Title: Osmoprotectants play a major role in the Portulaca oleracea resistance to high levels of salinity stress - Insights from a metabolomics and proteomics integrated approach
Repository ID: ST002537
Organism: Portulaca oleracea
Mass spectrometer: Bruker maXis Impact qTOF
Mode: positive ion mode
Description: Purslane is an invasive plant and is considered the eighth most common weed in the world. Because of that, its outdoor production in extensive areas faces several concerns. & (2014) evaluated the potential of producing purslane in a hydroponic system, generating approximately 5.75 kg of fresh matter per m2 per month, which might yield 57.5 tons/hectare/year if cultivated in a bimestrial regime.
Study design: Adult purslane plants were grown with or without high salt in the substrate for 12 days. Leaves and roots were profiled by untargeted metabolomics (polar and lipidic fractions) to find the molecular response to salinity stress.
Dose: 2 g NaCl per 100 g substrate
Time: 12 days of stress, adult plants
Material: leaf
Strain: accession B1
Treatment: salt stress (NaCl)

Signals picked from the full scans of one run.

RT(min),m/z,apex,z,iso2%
0.05,236.0,1.3e3,-,-
0.07,591.5,2.6e3,1,-
0.07,443.3,2.1e3,-,-
0.07,619.4,1.9e3,-,-
0.07,385.2,1.9e3,-,-
0.07,384.2,1.7e3,-,-
0.07,437.2,1.5e3,-,-
0.07,669.2,1.4e3,-,-
0.08,537.3,2.6e3,-,-
0.08,355.3,2.4e3,-,-
0.08,531.4,2.4e3,-,-
0.08,494.6,2.4e3,-,-
0.08,305.1,2.2e3,-,-
0.08,575.4,2.1e3,-,-
0.08,341.3,2.0e3,-,-
0.08,449.3,2.0e3,-,-
0.08,815.7,2.0e3,-,-
0.08,487.4,1.9e3,-,-
0.08,102.1,1.9e3,-,-
0.08,291.2,1.9e3,-,-
0.08,801.7,1.9e3,-,-
0.08,239.2,1.9e3,-,-
0.09,763.2,2.4e3,1,-
0.09,493.3,2.3e3,-,-
0.09,311.3,2.3e3,-,-
0.09,241.1,2.2e3,-,-
0.09,309.2,2.1e3,-,-
0.09,267.2,2.0e3,-,-
0.09,765.2,1.9e3,-,-
0.09,367.3,1.9e3,-,-
0.09,245.1,1.9e3,-,-
0.09,692.2,1.8e3,-,-
0.09,381.3,1.8e3,-,-
0.09,399.3,1.8e3,-,-
0.09,577.5,1.8e3,-,-
0.09,122.1,1.6e3,-,-
0.09,405.3,1.6e3,-,-
0.09,281.1,1.4e3,-,-
0.09,288.9,2.3e3,-,-
0.09,399.2,2.1e3,-,-
0.09,329.2,2.0e3,-,-
0.09,378.9,1.7e3,-,-
0.10,952.8,2.5e3,-,-
0.10,930.2,2.2e3,-,-
0.10,907.5,2.1e3,-,-
0.10,446.9,1.3e3,-,-
0.10,194.1,1.3e3,-,-
0.10,424.9,1.7e3,-,-
0.10,884.8,1.7e3,-,-
0.10,948.8,1.2e3,-,-
0.11,884.5,2.1e3,-,-
0.11,998.8,1.8e3,-,-
0.12,332.9,1.4e3,-,-
0.12,175.0,1.8e3,-,-
0.14,225.1,1.7e3,-,-
0.15,135.0,1.5e3,-,-
0.15,220.0,1.8e3,-,-
0.17,103.1,2.4e3,-,-
0.18,177.0,1.9e3,-,-
0.19,236.0,1.3e3,-,-
0.20,218.0,1.8e3,-,-
0.30,102.1,1.5e3,-,-
0.31,220.0,1.4e3,-,-
0.33,186.0,1.5e3,-,-
0.43,160.0,1.7e3,-,-
0.44,218.0,1.8e3,-,-
0.55,149.0,2.0e3,-,-
0.65,238.0,1.2e3,-,-
0.71,160.0,2.3e3,-,-
0.71,177.0,2.1e3,-,-
0.73,83.0,2.5e3,-,-
0.74,204.0,2.4e3,-,-
0.75,445.0,1.9e3,-,-
0.75,554.9,1.4e3,-,-
0.75,115.0,1.3e3,-,-
0.76,83.5,2.6e3,-,-
0.76,584.9,2.4e3,-,-
0.76,270.9,2.3e3,-,-
0.76,373.0,2.3e3,-,-
0.76,306.0,1.9e3,-,-
0.76,374.0,1.7e3,-,-
0.76,582.4,1.7e3,-,-
0.76,123.0,1.6e3,-,-
0.76,317.0,1.6e3,-,-
0.76,469.9,1.3e3,-,-
0.76,706.9,1.3e3,-,-
0.76,382.9,2.6e3,-,-
0.76,90.5,2.5e3,-,-
0.76,82.0,2.5e3,-,-
0.76,300.0,2.5e3,-,-
0.76,302.1,2.4e3,-,-
0.76,384.9,2.4e3,-,-
0.76,515.9,2.2e3,-,-
0.76,334.0,2.1e3,-,-
0.76,269.9,2.1e3,-,-
0.76,335.0,2.1e3,-,-
0.76,555.9,1.9e3,-,-
0.76,555.4,1.8e3,-,-
0.76,468.9,1.8e3,-,-
0.76,528.9,1.6e3,-,-
0.76,304.1,1.5e3,-,-
0.76,498.9,1.4e3,-,-
0.76,383.9,1.3e3,-,-
0.77,102.6,2.6e3,-,-
0.77,169.1,2.5e3,-,-
0.77,296.9,2.2e3,-,-
0.77,583.4,2.1e3,-,-
0.77,151.0,2.0e3,-,-
0.77,447.9,2.0e3,-,-
0.77,584.4,1.9e3,-,-
0.77,544.9,1.9e3,-,-
0.77,542.9,1.8e3,-,-
0.77,117.1,1.7e3,-,-
0.77,470.9,1.6e3,-,-
0.77,305.1,1.3e3,-,-
0.77,140.1,1.3e3,-,-
0.77,95.1,1.2e3,-,-
0.78,119.0,2.4e3,-,-
0.78,101.0,2.1e3,-,-
0.78,193.1,1.9e3,-,-
0.78,92.5,1.5e3,-,-
0.80,177.0,1.9e3,-,-
0.81,160.0,2.2e3,-,-
0.81,103.1,1.7e3,-,-
0.83,404.8,2.0e3,-,-
0.83,236.9,2.6e3,-,-
0.83,488.8,2.1e3,-,-
0.84,294.8,2.4e3,-,-
0.85,510.8,2.5e3,-,-
0.85,426.8,2.4e3,-,-
0.85,778.6,2.1e3,-,-
0.85,862.6,2.1e3,-,-
0.85,628.7,1.6e3,-,-
0.85,678.7,1.3e3,-,-
0.85,710.7,2.1e3,-,-
0.85,546.7,1.9e3,-,-
0.85,864.6,1.5e3,-,-
0.90,203.0,1.3e3,-,-
0.90,218.0,1.3e3,-,-
0.91,177.0,1.4e3,-,-
0.93,149.0,1.4e3,-,-
0.94,279.0,2.4e3,-,-
0.94,116.0,1.8e3,-,-
0.95,243.0,2.2e3,-,-
0.95,173.0,1.4e3,-,-
0.96,445.8,1.5e3,-,-
0.96,416.9,1.7e3,-,-
0.97,253.1,1.3e3,-,-
0.98,641.8,1.9e3,-,-
0.99,258.1,1.8e3,-,-
1.00,193.1,2.3e3,-,-
1.00,328.1,2.3e3,-,-
1.00,443.9,1.8e3,-,-
1.01,220.0,1.9e3,-,-
1.01,346.0,1.6e3,-,-
1.01,119.1,1.5e3,-,-
1.01,159.1,1.6e3,-,-
1.02,175.0,1.5e3,-,-
1.02,292.0,1.4e3,-,-
1.02,442.1,2.6e3,-,-
1.02,147.0,2.2e3,-,-
1.02,428.1,2.1e3,-,-
1.02,233.0,1.6e3,-,-
1.03,458.0,2.5e3,-,-
1.03,428.0,1.6e3,-,-
1.03,97.0,1.5e3,-,-
1.04,173.0,2.2e3,-,-
1.04,99.0,1.5e3,-,-
1.09,264.0,1.4e3,-,-
1.11,262.0,2.3e3,-,-
1.11,149.0,2.1e3,-,-
1.13,350.0,1.4e3,-,-
1.14,350.0,1.4e3,-,-
1.16,471.1,1.4e3,-,-
1.17,263.0,1.6e3,-,-
1.18,405.0,1.9e3,-,-
1.18,255.1,1.7e3,-,-
1.18,161.0,1.9e3,-,-
1.20,123.1,2.0e3,-,-
1.21,315.1,2.1e3,-,-
1.21,343.1,1.8e3,-,-
1.21,396.0,2.6e3,-,-
1.21,702.3,2.5e3,-,-
1.22,259.1,1.3e3,-,-
1.24,242.1,2.3e3,-,-
1.27,142.0,1.4e3,-,-
1.28,99.0,1.3e3,-,-
1.28,210.1,1.8e3,-,-
1.29,177.0,1.2e3,-,-
1.34,145.0,2.3e3,-,-
1.35,396.0,1.6e3,-,-
1.41,247.0,1.5e3,-,-
1.46,135.0,2.4e3,-,-
1.46,117.0,2.3e3,-,-
1.46,345.1,1.8e3,-,-
1.47,307.0,1.4e3,-,-
1.47,293.0,1.6e3,-,-
1.52,119.1,1.3e3,-,-
1.59,265.1,1.8e3,-,-
1.62,305.1,1.6e3,-,-
